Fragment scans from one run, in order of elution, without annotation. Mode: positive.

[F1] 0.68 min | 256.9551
(134.9543 100) (200.9267 58) (168.9577 53) (212.1875 51) (152.9707 44) (236.9550 42) (254.9723 41) (178.9451 38) (198.9201 38) (186.9318 36) (167.9374 30) (187.9237 29) (230.0392 26) (104.9263 22) (118.9286 21)

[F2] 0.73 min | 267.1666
(166.0637 100) (160.1200 25) (181.0804 23) (136.9991 22) (136.0486 22) (177.9801 22) (151.0348 21) (166.8997 20) (154.0906 19) (105.0283 18) (160.0898 18) (182.0874 18) (182.9021 18) (186.9538 17) (220.9747 17) (165.0637 13) (137.8858 11) (49.9829 10) (123.0443 7) (118.9330 6)

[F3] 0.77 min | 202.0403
(131.0591 100) (175.0364 85) (97.9711 67) (145.9635 52) (98.9348 47) (133.0996 41) (106.0794 39) (124.0820 35) (191.2123 34) (145.0368 32) (192.1547 24) (55.9142 22) (104.0495 12) (177.0573 12) (160.9750 11) (176.0576 10)

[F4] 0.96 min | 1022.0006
(943.9959 100) (693.0467 48) (764.6850 43) (262.8348 41) (468.8638 40) (619.7920 40) (944.9796 36) (591.1534 33) (812.6033 29) (675.3927 24) (944.9972 24) (711.6982 23) (808.5800 20) (706.7687 18) (716.2453 15) (806.5438 10) (724.2255 9)

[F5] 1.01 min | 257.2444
(134.9588 100) (103.0692 57) (89.9150 49) (115.9372 49) (101.9376 48) (101.9508 48) (167.1003 45) (234.9436 42) (137.9653 40) (119.0437 38) (104.9243 37) (198.9316 35)

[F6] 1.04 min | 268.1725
(166.0610 100) (181.0907 42) (151.0436 25) (151.0785 21) (135.0652 19) (165.0455 18) (134.0355 17) (118.9632 17) (122.1054 16) (167.0637 16) (136.0488 16) (105.0322 15) (186.9371 15) (121.0651 14) (147.8569 14) (240.8679 12) (83.8656 7) (133.0235 7) (85.0179 7) (179.0008 5) (180.0862 4)

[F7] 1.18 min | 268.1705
(166.0625 100) (136.0523 39) (181.0811 35) (135.0438 28) (167.0643 26) (151.0397 18) (165.0723 17) (170.9637 17) (96.0441 17) (138.9138 15) (128.1026 14) (182.0833 14) (94.0513 13) (149.0236 12) (226.0869 12) (133.1042 12) (137.0644 12) (145.9466 12) (121.0303 11) (156.9749 10) (232.9496 10) (233.9989 10) (91.0529 10) (156.8851 9) (242.9302 9) (152.0419 8) (123.0806 7) (158.1917 7) (137.8882 6) (124.8792 4) (147.0452 4)

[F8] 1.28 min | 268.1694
(166.0614 100) (136.0495 40) (181.0847 26) (121.0279 22) (108.0604 18) (179.0861 16) (151.0389 16) (135.0467 15) (156.9422 15) (165.0595 13) (91.0508 13) (167.0679 12) (185.1346 12) (107.0511 11) (238.9875 11) (55.9960 10) (149.0574 9) (136.9500 8) (166.1803 6) (159.0713 4) (154.9464 4)

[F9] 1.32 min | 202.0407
(175.0327 100) (131.0618 35) (176.0350 24) (162.9682 21) (109.0164 20) (155.9787 19) (140.9596 18) (132.0658 17) (97.0100 17) (120.9535 17) (197.9948 16) (96.9355 14) (189.8823 12) (127.8884 11) (178.0648 11)

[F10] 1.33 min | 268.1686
(166.0637 100) (151.0358 54) (136.0554 27) (181.0883 19) (149.0768 18) (132.9111 16) (100.0345 15) (135.0652 14) (109.0600 14) (137.9090 14) (124.0840 14) (167.0641 13) (120.9426 13) (147.9611 13) (151.0713 13) (165.0532 12) (127.8862 12) (174.9815 12) (121.0345 12) (149.0282 11) (252.8442 11) (136.9803 11) (104.9956 11) (135.0448 11) (183.0983 11) (123.1148 10) (118.9264 9) (182.0865 8) (170.1187 7) (78.0517 5)

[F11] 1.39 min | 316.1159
(260.0671 100) (197.0887 61) (156.9375 52) (98.9764 51) (105.0732 49) (126.0094 47) (265.8961 45) (95.0946 43) (204.8078 42) (165.1047 40) (150.9541 39) (149.0600 34) (232.8828 33) (274.0289 33) (154.0115 32) (300.0857 31) (217.0190 28) (278.9567 28) (176.0444 10)

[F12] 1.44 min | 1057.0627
(943.9678 100) (133.0903 39) (136.0722 38) (490.7962 37) (584.6861 35) (654.6260 35) (204.8533 34) (591.7240 30) (897.5257 30) (688.9807 29) (123.9423 27) (945.0082 27) (679.0125 26) (728.6988 26) (804.6618 26) (833.7422 26) (237.2034 25) (826.6541 25) (722.6776 23) (789.3111 23) (975.9821 21) (676.9706 19) (944.0198 19) (931.1976 18) (945.9905 18) (470.5715 16) (489.2277 16) (788.5955 16) (681.4263 9) (872.5801 9) (84.0956 4) (1014.4260 4)

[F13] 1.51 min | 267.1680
(166.0628 100) (135.0458 30) (181.0831 24) (165.0543 19) (151.0358 16) (136.0515 14) (152.0385 7) (167.0667 7) (153.0856 7) (81.0195 6) (108.0605 6) (127.9110 6) (152.9068 6) (168.0707 6) (95.0887 6) (116.9681 5) (134.1048 5) (99.0991 5) (100.0764 5) (79.0184 5) (206.8722 5) (86.9336 5) (123.0806 5) (104.9161 5) (122.0725 5) (182.0941 5) (47.0702 5) (131.0181 5) (92.9485 4) (101.9386 4) (106.9523 4) (119.0480 4) (136.0798 4) (167.0333 4) (111.9242 4) (121.0248 4)

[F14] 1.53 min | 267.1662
(166.0622 100) (135.0449 33) (136.0531 32) (181.0856 27) (151.0379 22) (121.0299 22) (165.0540 12) (137.0535 11) (108.0572 11) (123.0423 10) (167.0697 9) (123.0753 8) (165.9625 8) (142.1295 7) (123.0929 7) (214.9218 7) (121.0632 7) (151.0153 7) (104.9080 6) (149.0163 6) (195.0756 6) (82.0854 6) (106.0425 6) (89.1203 6) (181.0120 6) (134.0726 6) (137.0248 6) (150.8832 6) (152.0394 5) (219.2355 5) (118.0426 5) (147.0403 5) (153.0990 5) (159.0339 5) (246.9172 5) (125.0594 5)

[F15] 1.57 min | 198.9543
(175.0350 100) (138.9474 92) (140.9527 53) (141.9730 53) (131.0626 47) (148.0194 47) (175.9758 46) (142.8994 35) (174.9923 33) (180.9451 33) (134.9337 26) (120.9690 18) (178.9693 18)

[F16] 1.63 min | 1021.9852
(943.9788 100) (944.9987 37) (849.8188 36) (689.4615 26) (438.8553 23) (965.5578 22) (285.0866 20) (714.6901 19) (964.6612 17) (481.8730 16) (673.2318 16) (788.9254 14) (110.0455 5) (510.5534 5)

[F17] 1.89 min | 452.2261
(138.0922 100) (110.0974 51) (102.0363 40) (149.0673 38) (181.0780 37) (130.0570 36) (190.1065 36) (94.0648 31) (207.1043 28) (223.0905 28) (125.0067 27) (111.1004 26) (129.9564 26) (153.0349 26) (196.0423 26) (170.0679 26) (189.1000 26) (191.1177 26) (123.9113 25) (124.0767 25) (205.0870 25) (159.0464 25) (171.0730 24) (226.0809 24) (95.0692 24) (291.1577 24) (123.0679 23) (163.1210 23) (108.0813 22) (110.0581 22) (125.1484 22) (176.0681 22) (222.0856 21) (257.1320 21) (81.9268 21) (97.0778 21)

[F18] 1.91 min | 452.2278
(138.0918 100) (110.0965 59) (95.0732 36) (191.1173 35) (189.0993 30) (176.0465 29) (125.0068 27) (95.0480 26) (137.0794 24) (109.1412 23) (102.0368 22) (52.0067 22) (116.1537 22) (164.0998 20) (125.0282 19) (316.1234 19) (104.0556 19) (137.0107 19) (181.0811 18) (177.0651 18) (179.0650 18) (310.9218 18) (344.1623 18) (122.0815 17) (132.0591 17) (147.0909 17) (269.1252 17) (172.1184 16) (208.0965 16) (222.0845 16) (241.0970 16) (112.1012 16) (118.1550 16) (221.0663 16) (224.1027 16) (274.1078 16)

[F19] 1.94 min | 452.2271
(110.0971 100) (138.0925 67) (125.0017 42) (176.0459 31) (165.1005 30) (191.1195 30) (108.0823 29) (224.1028 21) (141.0588 21) (130.0581 20) (138.1171 20) (102.0391 19) (164.0542 19) (193.0605 19) (107.8578 19) (109.0808 19) (110.0589 18) (190.1065 18) (139.0966 18) (259.0789 18) (283.1472 18) (107.0490 18) (165.9751 18) (270.0862 18) (342.2556 18) (94.0647 17) (177.1168 17) (192.1186 17) (422.8834 17) (218.0609 17) (347.2298 17) (148.0652 16) (181.0621 16) (188.0928 16) (121.0608 16) (135.0884 15)

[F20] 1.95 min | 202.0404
(202.0422 100) (175.0321 82) (138.9652 31) (176.0323 27) (143.0596 23) (121.0126 22) (102.9600 19) (175.9385 18) (131.0602 15) (125.0080 15) (170.0746 15) (134.0010 14) (187.0924 13) (177.0303 11) (122.0769 8)

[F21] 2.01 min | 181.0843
(151.0383 100) (121.0237 98) (123.0465 83) (135.0444 66) (154.1425 52) (88.0768 51) (107.0512 47) (97.9705 41) (166.0569 41) (136.0480 36) (94.0436 35) (106.0486 35) (149.0309 34) (153.1236 34) (165.0597 34) (101.0017 30) (105.0345 27) (131.9653 25) (163.0345 16) (135.1510 8)

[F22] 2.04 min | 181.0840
(151.0377 100) (165.0552 99) (135.0459 61) (106.0417 49) (166.0651 35) (100.9364 34) (137.0667 34) (121.0298 32) (105.0344 32) (91.0509 30) (149.0430 28) (148.0387 26) (140.9101 26) (123.0421 25) (136.0549 25) (108.0606 24) (118.9417 23) (148.9823 21) (101.0004 20) (57.9369 18) (167.8086 15)

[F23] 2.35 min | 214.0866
(136.0779 100) (162.8919 54) (143.0538 49) (143.0895 48) (106.9646 46) (127.8996 42) (122.9757 33) (174.9866 32)

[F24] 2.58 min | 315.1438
(191.1238 100) (130.0567 71) (97.0768 50) (149.0731 49) (125.0072 39) (102.0390 33) (169.0564 33) (176.0496 31) (148.0732 27) (124.0728 26) (135.0897 26) (147.0936 26) (153.0431 26) (175.0240 25) (110.0978 25) (126.0079 24) (276.9064 24) (153.0720 24) (166.1063 24) (93.0580 23) (72.0644 22) (120.0820 22) (165.0977 22) (135.0725 21) (179.8892 21) (108.0607 21) (164.0950 21) (105.0713 20) (131.0579 20) (179.1132 20) (103.0349 20) (153.0031 20) (192.0473 20) (107.0483 19) (163.0894 19) (196.0851 19)

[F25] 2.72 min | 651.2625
(337.1289 100) (237.1052 92) (263.0773 31) (338.1343 30) (237.1484 18) (337.1770 16) (130.0586 15) (276.8995 15) (276.1134 14) (559.0291 14) (119.0590 13) (264.0850 12) (483.2417 12) (216.1257 12) (150.8344 11) (480.9212 11) (182.0283 11) (343.8857 10) (534.7985 10) (138.0869 9) (337.9214 9) (422.1436 9) (238.1057 9) (493.2512 9) (302.8192 8) (369.7249 8) (97.0748 7) (424.9372 7) (605.7699 7) (648.3929 7) (278.0633 6) (337.2997 6) (338.4082 5) (219.8961 4) (169.0226 4) (235.8567 4)

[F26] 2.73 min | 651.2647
(337.1295 100) (237.1035 81) (338.1308 39) (263.0807 22) (335.9809 21) (127.0009 19) (276.1146 19) (195.0818 17) (138.0844 16) (538.6526 16) (276.1412 16) (60.0047 14) (339.1259 14) (434.8073 14) (193.0577 13) (338.0563 13) (238.0980 12) (340.0500 12) (114.0631 12) (260.9019 12) (132.0521 12) (216.0464 12) (370.8083 12) (320.7368 11) (121.0805 11) (142.1080 11) (278.0961 11) (306.0867 11) (140.0442 10) (264.0878 10) (440.8753 10) (159.8480 10) (349.8793 10) (257.7863 8) (306.1146 8) (396.8484 8)

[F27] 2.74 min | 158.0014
(131.0624 100) (94.0453 86) (126.0137 67) (125.0164 38) (101.0258 36) (133.9867 35) (98.0774 33) (124.9725 32) (130.0629 29) (97.0180 28) (100.0214 27) (102.0391 26) (95.0460 25) (113.0154 25) (115.0387 24) (133.0558 23) (119.0263 23) (120.0468 23) (84.9886 21) (63.0062 18) (128.0799 5)

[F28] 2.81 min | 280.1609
(202.0450 100) (146.0928 60) (187.0920 39) (176.0992 32) (109.0809 31) (203.0496 30) (117.0595 29) (166.0753 29) (174.0879 29) (145.0792 25) (221.0849 24) (226.0808 24) (161.0860 24) (135.0469 23) (177.0837 23) (163.0777 23) (176.0417 21) (143.1635 21) (175.0373 21) (180.0812 21) (187.0490 21) (144.0173 20) (173.0100 20) (97.1336 20) (160.1017 20) (204.0763 20) (222.1032 18) (118.0663 18) (147.0933 17) (201.7628 16) (93.0157 16) (261.3233 15) (159.0865 14) (205.1012 14) (196.0088 13) (206.2058 12)

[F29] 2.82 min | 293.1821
(166.0617 100) (181.0877 59) (136.0505 47) (135.0446 17) (121.0270 12) (182.0883 11) (101.9548 9) (134.8573 9) (231.8391 8) (134.9244 8) (167.0586 7) (224.0922 7) (198.9288 7) (202.0400 7) (105.8786 6) (168.0678 6) (121.0768 6) (165.0516 6) (185.9048 6) (191.0941 6) (151.0403 6) (124.0753 6) (160.0697 6) (181.0387 6) (102.0332 6) (125.0082 6) (165.0305 6) (110.0748 6) (199.0804 6) (249.9948 6) (137.0587 5) (161.0760 5) (122.0352 5) (122.0660 5)

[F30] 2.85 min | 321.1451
(125.0067 100) (188.0488 77) (130.0556 70) (156.0815 48) (109.0768 47) (127.0092 44) (176.0532 44) (191.1127 44) (142.0616 43) (110.0957 41) (190.0526 40) (102.0385 37) (138.0921 36) (279.9183 30) (112.9098 29) (181.0441 27) (194.0521 26) (162.9685 26) (177.1079 26) (111.0773 25) (168.0588 25) (118.0642 25) (184.0445 25) (114.0396 24) (152.0271 24) (231.9361 24) (113.0346 24) (144.0537 24) (145.0392 24) (149.0892 24) (131.0615 23) (141.0499 23) (203.1165 23) (181.0763 23) (98.0854 22) (164.0909 22)

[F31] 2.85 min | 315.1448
(159.0677 100) (202.0413 77) (216.1219 66) (269.1058 50) (175.0316 49) (241.1157 47) (115.0389 46) (135.0886 45) (140.9952 45) (96.0695 44) (107.0454 44) (169.0563 44) (176.0969 44) (99.0472 43) (135.9830 43) (188.9922 43) (279.0997 43) (126.0541 41) (125.0216 39) (176.0418 37) (196.0841 37) (215.9531 37) (217.0249 37) (217.1293 37) (177.0202 35) (156.0138 33) (204.0452 33) (201.0539 30) (148.0775 29) (98.0854 28) (130.0586 27) (123.0664 14)

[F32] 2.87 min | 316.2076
(202.0437 100) (159.0647 70) (122.1055 63) (216.1208 63) (130.0607 56) (165.1062 53) (88.0898 48) (104.8692 42) (201.0566 40) (103.0004 38) (215.0384 38) (157.0995 37) (239.8007 36) (149.0721 35) (124.0752 34) (197.0742 34) (198.9876 34) (203.0455 33) (224.0712 33) (232.9100 33) (131.0546 32) (98.0577 31) (233.0284 31) (95.0479 30) (99.0471 30) (105.0466 30) (129.0436 30) (171.0937 30) (116.0463 30) (260.0550 30) (102.8510 28) (152.1055 28) (102.0955 28) (166.0598 28) (291.1065 28) (102.0371 27)

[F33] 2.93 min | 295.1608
(166.0632 100) (181.0872 42) (136.0521 35) (135.0426 26) (167.0654 18) (151.0399 18) (123.0465 15) (165.0544 14) (91.0578 12) (159.0740 10) (121.0697 10) (109.0635 9) (138.1360 9) (126.0630 8) (147.0982 8) (202.1011 8) (124.8881 8) (139.0710 8) (203.1193 8) (119.0481 7) (102.0946 7) (123.1178 7) (147.0403 7) (182.0902 7) (188.1122 7) (219.1028 7) (145.0463 7) (151.0819 7) (123.0752 6) (138.0284 6) (118.0794 6) (130.0608 6) (145.0871 6) (174.0956 6) (131.0638 6) (153.0891 6)

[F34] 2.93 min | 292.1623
(166.0625 100) (136.0553 51) (151.0392 41) (181.0880 38) (135.0443 34) (202.0977 34) (188.1058 30) (146.0990 30) (235.1099 29) (159.1028 24) (158.0929 24) (165.0535 22) (131.0743 22) (174.0910 22) (187.0894 21) (221.0906 20) (243.1639 17) (134.0427 16) (117.0478 16) (106.0405 15) (121.0632 15) (190.0828 14) (192.0968 14) (137.0632 14) (187.1443 13) (214.0968 13) (175.0844 13) (192.1409 13) (121.0231 13) (142.8304 13) (145.9995 12) (160.0671 12) (192.0388 12) (76.9392 12) (102.0935 12) (171.0912 12)

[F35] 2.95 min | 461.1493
(426.1191 100) (201.0530 60) (283.0635 48) (337.0733 40) (137.0248 30) (154.0549 26) (268.0359 25) (408.1071 24) (444.1285 24) (350.0458 24) (138.9724 23) (365.0718 22) (427.1143 20) (92.9946 19) (323.0618 19) (242.0728 18) (162.2020 17) (212.0718 17) (241.0507 16) (263.9652 16) (341.1303 16) (366.0582 16) (98.0581 16) (242.8246 16) (266.0746 16) (269.0404 16) (86.8873 16) (198.0772 16) (241.0884 15) (335.0558 15) (338.0823 15) (399.1281 15) (223.0744 15) (445.1311 15) (224.0564 15) (239.0617 15)

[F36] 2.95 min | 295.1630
(166.0629 100) (135.0477 46) (202.1071 46) (151.0401 32) (165.0526 31) (145.0472 30) (189.1107 29) (181.0827 28) (136.0523 24) (164.1827 22) (126.0742 21) (234.1023 19) (137.0609 17) (158.0790 17) (205.0642 17) (155.0234 16) (233.0407 16) (142.0631 16) (175.1239 16) (167.0715 15) (108.0461 15) (121.0237 15) (132.0728 15) (91.0509 14) (157.0746 14) (111.0353 14) (123.1172 14) (169.0640 14) (207.0900 14) (159.0916 14) (222.0992 14) (130.0676 13) (141.0496 13) (161.1164 13) (179.0731 13) (131.0667 13)

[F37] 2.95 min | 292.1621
(190.1142 100) (146.0951 85) (188.1064 74) (189.1106 66) (166.0619 64) (187.0891 58) (144.0821 51) (102.0927 50) (159.1020 50) (165.0543 49) (174.0935 47) (248.1039 45) (221.0941 41) (235.1082 39) (177.0700 34) (123.1148 34) (174.1140 34) (115.0538 32) (181.0878 32) (186.0774 32) (214.1038 31) (157.0796 31) (99.0734 30) (160.1085 30) (162.1083 30) (250.1395 30) (290.1510 30) (99.0398 30) (147.1127 30) (95.0888 29) (113.9336 29) (172.0684 29) (192.0913 29) (273.1531 29) (118.0655 28) (132.0522 28)

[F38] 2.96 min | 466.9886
(281.9757 100) (283.9725 76) (291.9776 61) (293.9765 53) (175.0370 33) (282.9814 29) (263.9523 27) (254.9624 25) (375.9854 25) (266.9584 24) (177.0652 24) (430.1389 24) (236.9538 23) (306.8571 22) (465.2417 22) (292.1706 21) (323.7992 21) (419.8566 21) (200.9269 21) (264.9783 20) (265.9674 20) (323.1263 20) (262.1542 20) (295.1926 19) (292.9745 19) (343.1847 19) (176.0523 18) (284.9725 17) (313.2037 17) (282.8898 16) (325.2549 16) (391.1914 16) (202.0400 14)

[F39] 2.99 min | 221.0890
(144.0811 100) (174.0925 97) (117.0542 84) (145.0854 83) (158.0614 79) (132.0781 57) (118.0642 56) (161.0860 53) (130.0640 52) (103.0590 49) (133.0122 49) (107.0738 48) (146.0977 46) (152.1080 45) (159.0903 45) (143.0778 41) (105.0670 40) (134.0587 40) (119.9575 39) (187.0888 39) (144.0603 38) (176.0892 38) (68.0679 37) (120.0993 36) (147.0933 36) (148.0677 36) (129.0639 35) (155.0580 35) (171.0547 34) (190.0662 31) (146.0355 29) (117.1124 8)

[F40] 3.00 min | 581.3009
(302.1479 100) (303.1469 31) (304.1450 12) (150.9761 8) (123.1216 7) (135.0446 7) (260.2626 7) (146.9654 6) (255.1537 6) (270.9273 6) (320.1571 6) (86.0950 6) (113.8655 6) (156.1455 6) (235.0930 5) (304.7617 5) (484.9229 5) (138.0938 5) (410.1537 5) (257.1350 5) (272.0718 5) (341.1081 5) (408.8327 5) (415.2078 5) (294.1231 5) (305.1162 4) (241.7588 4) (530.7782 4) (242.0312 4) (445.7787 4) (301.1899 4) (306.0521 4) (302.0817 3) (302.2478 2) (304.6748 2)

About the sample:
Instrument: maXis
Study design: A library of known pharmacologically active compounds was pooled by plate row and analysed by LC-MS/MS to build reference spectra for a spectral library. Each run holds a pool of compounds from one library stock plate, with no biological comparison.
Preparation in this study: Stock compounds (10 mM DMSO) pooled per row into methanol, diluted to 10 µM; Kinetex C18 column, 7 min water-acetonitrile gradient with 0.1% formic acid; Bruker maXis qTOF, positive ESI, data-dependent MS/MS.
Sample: run type: standard; dose: 10 µM; extract: methanol
Project: NIH Pharmacologically Active Library
Repository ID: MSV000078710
